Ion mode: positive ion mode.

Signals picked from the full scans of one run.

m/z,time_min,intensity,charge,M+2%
159.980,0.08,7.5e0,-,-
185.996,0.10,1.5e1,-,-
115.974,0.11,4.1e0,-,-
143.969,0.12,1.9e1,-,-
195.923,0.12,9.1e0,-,-
102.014,0.13,4.1e0,-,-
453.794,0.15,6.1e0,-,-
101.971,0.16,4.1e0,-,-
102.951,0.18,7.8e0,-,-
140.964,0.19,4.2e0,-,-
102.092,0.20,1.6e1,-,-
107.954,0.20,5.1e0,-,-
155.009,0.23,2.7e1,-,-
184.996,0.25,6.1e0,-,-
143.968,0.26,2.7e1,-,-
112.962,0.26,5.1e0,-,-
130.969,0.27,1.8e1,-,-
117.939,0.28,1.2e1,-,-
186.965,0.29,1.6e1,-,-
145.934,0.33,1.3e1,-,-
155.009,0.34,3.3e1,-,-
145.960,0.34,1.1e1,-,-
139.022,0.34,5.1e0,-,-
141.001,0.36,8.1e0,-,-
195.915,0.36,5.1e0,-,-
118.947,0.37,2.0e1,-,-
142.962,0.37,1.5e1,-,-
128.959,0.38,2.7e1,-,-
135.950,0.39,1.1e1,-,-
102.955,0.39,4.1e0,-,-
130.972,0.41,2.2e1,-,-
102.096,0.41,2.1e1,-,-
142.970,0.41,1.6e1,-,-
139.970,0.42,1.5e1,-,-
241.880,0.42,8.7e0,-,-
258.882,0.46,6.2e0,-,-
145.933,0.47,1.5e1,-,-
107.953,0.47,4.1e0,-,-
107.078,0.51,6.4e0,-,-
158.007,0.52,1.1e1,-,-
130.972,0.52,2.5e1,-,-
139.974,0.53,1.6e1,-,-
111.983,0.54,7.1e0,-,-
135.947,0.55,1.1e1,-,-
201.011,0.56,1.4e1,-,-
114.972,0.56,1.0e1,-,-
195.919,0.57,8.1e0,-,-
145.932,0.59,1.1e1,-,-
140.997,0.59,7.9e0,-,-
139.024,0.60,9.1e0,-,-
128.957,0.61,2.4e1,-,-
185.991,0.61,1.5e1,-,-
105.960,0.62,4.1e0,-,-
142.966,0.63,1.6e1,-,-
263.879,0.63,4.1e0,-,-
115.973,0.63,4.1e0,-,-
117.941,0.64,2.0e1,-,-
139.965,0.64,1.3e1,-,-
114.976,0.64,7.1e0,-,-
101.973,0.64,4.1e0,-,-
158.969,0.66,3.5e1,-,-
113.971,0.67,3.3e1,-,-
146.171,0.68,2.6e1,-,-
525.919,0.70,3.7e1,-,-
615.881,0.70,2.5e1,-,-
153.043,0.70,2.3e1,-,-
156.021,0.70,1.7e1,-,-
186.964,0.70,1.3e1,-,-
127.029,0.71,4.4e1,-,-
445.850,0.71,3.4e1,-,-
481.875,0.71,3.3e1,-,-
443.892,0.71,3.2e1,-,-
105.008,0.71,3.1e1,-,-
387.902,0.71,2.2e1,-,-
285.907,0.71,2.2e1,-,-
298.955,0.71,2.1e1,-,-
110.271,0.71,2.0e1,-,-
587.860,0.71,2.0e1,-,-
124.046,0.71,1.1e1,-,-
841.849,0.71,1.0e1,-,-
147.057,0.72,4.5e1,-,-
300.911,0.72,4.2e1,-,-
497.925,0.72,2.7e1,-,-
117.952,0.72,2.6e1,-,-
275.987,0.72,1.2e1,-,-
172.069,0.73,2.9e1,-,-
101.028,0.73,9.1e0,-,-
159.995,0.74,1.5e1,-,-
981.560,0.79,2.9e1,-,-
294.861,0.83,3.8e1,-,-
120.070,0.85,4.5e1,-,-
295.124,0.85,4.4e1,-,-
221.040,0.87,2.1e1,-,-
120.076,0.89,1.9e1,-,-
391.958,0.89,1.0e1,-,-
134.049,0.94,4.2e1,-,-
189.045,0.94,3.4e1,-,-
1227.391,0.94,3.1e1,-,-
115.044,0.94,2.1e1,-,-
109.033,0.95,3.7e1,-,-
112.055,0.95,3.4e1,-,-
204.095,0.95,2.4e1,-,-
462.193,0.95,2.4e1,-,-
364.080,0.96,4.4e1,-,-
776.116,0.96,3.3e1,-,-
138.064,0.97,3.2e1,-,-
839.135,0.97,1.8e1,-,-
105.116,0.98,1.2e1,-,-
463.070,1.01,1.8e1,-,-
102.096,1.01,1.1e1,-,-
174.898,1.01,1.0e1,-,-
537.079,1.01,8.1e0,-,-
247.977,1.01,5.1e0,-,-
378.036,1.02,9.1e0,-,-
147.085,1.03,2.2e1,-,-
321.975,1.03,1.8e1,-,-
210.947,1.03,1.4e1,-,-
495.034,1.04,2.9e1,-,-
248.984,1.04,7.1e0,-,-
219.033,1.05,1.1e1,-,-
159.950,1.06,9.7e0,-,-
487.079,1.07,4.1e0,-,-
285.922,1.08,1.4e1,-,-
133.067,1.08,1.0e1,-,-
231.003,1.09,1.5e1,-,-
157.017,1.10,2.4e1,-,-
348.085,1.10,2.4e1,-,-
543.159,1.10,1.6e1,-,-
177.964,1.12,8.9e0,-,-
161.099,1.12,8.1e0,-,-
673.174,1.12,4.1e0,-,-
143.963,1.13,1.6e1,-,-
219.115,1.15,8.7e0,-,-
130.053,1.16,2.4e1,-,-
379.996,1.16,9.1e0,-,-
128.961,1.17,1.5e1,-,-
147.080,1.18,1.7e1,-,-
202.962,1.18,1.3e1,-,-
127.040,1.18,1.0e1,-,-
276.004,1.20,1.9e1,-,-
116.040,1.21,6.1e0,-,-
245.007,1.22,1.3e1,-,-
115.966,1.23,4.1e0,-,-
128.958,1.23,1.6e1,-,-
113.970,1.24,3.0e1,-,-
193.930,1.24,7.1e0,-,-
135.951,1.24,5.5e0,-,-
152.066,1.25,3.4e1,-,-
152.060,1.26,3.9e1,-,-
130.973,1.26,1.6e1,-,-
155.005,1.27,1.5e1,-,-
276.000,1.28,2.0e1,-,-
460.210,1.28,1.5e1,-,-
175.028,1.28,6.1e0,-,-
109.035,1.29,6.1e0,-,-
145.969,1.30,1.5e1,-,-
402.007,1.30,9.2e0,-,-
209.967,1.30,4.1e0,-,-
173.966,1.31,8.1e0,-,-
130.968,1.32,1.4e1,-,-
115.042,1.32,1.4e1,-,-
124.045,1.33,3.2e1,-,-
143.964,1.33,1.4e1,-,-
114.977,1.33,7.1e0,-,-
167.002,1.33,6.1e0,-,-
138.065,1.34,7.1e0,-,-
170.014,1.34,6.1e0,-,-
143.038,1.34,2.7e1,-,-
125.025,1.35,1.4e1,-,-
465.996,1.35,9.1e0,-,-
113.030,1.36,2.1e1,-,-
222.073,1.37,1.9e1,-,-
142.962,1.39,5.1e0,-,-
161.053,1.39,4.1e0,-,-
128.961,1.40,1.8e1,-,-
304.991,1.40,8.1e0,-,-
202.962,1.40,6.1e0,-,-
337.111,1.40,6.1e0,-,-
102.096,1.40,2.0e1,-,-
277.050,1.40,1.7e1,-,-
304.001,1.40,8.4e0,-,-
106.059,1.41,4.1e0,-,-
113.970,1.43,2.7e1,-,-
101.023,1.43,6.1e0,-,-
104.058,1.44,3.5e1,-,-
447.973,1.44,1.2e1,-,-
465.985,1.45,2.0e1,-,-
369.964,1.45,9.1e0,-,-
187.032,1.48,3.7e1,-,-
228.060,1.48,3.0e1,-,-
426.019,1.48,8.1e0,-,-
405.997,1.49,4.3e1,-,-
123.013,1.49,2.1e1,-,-
148.066,1.49,1.7e1,-,-
205.038,1.49,6.7e0,-,-
187.120,1.50,1.9e1,-,-
231.000,1.51,4.0e1,-,-
215.021,1.51,3.6e1,-,-
147.031,1.51,3.3e1,-,-
683.931,1.51,1.6e1,1,-
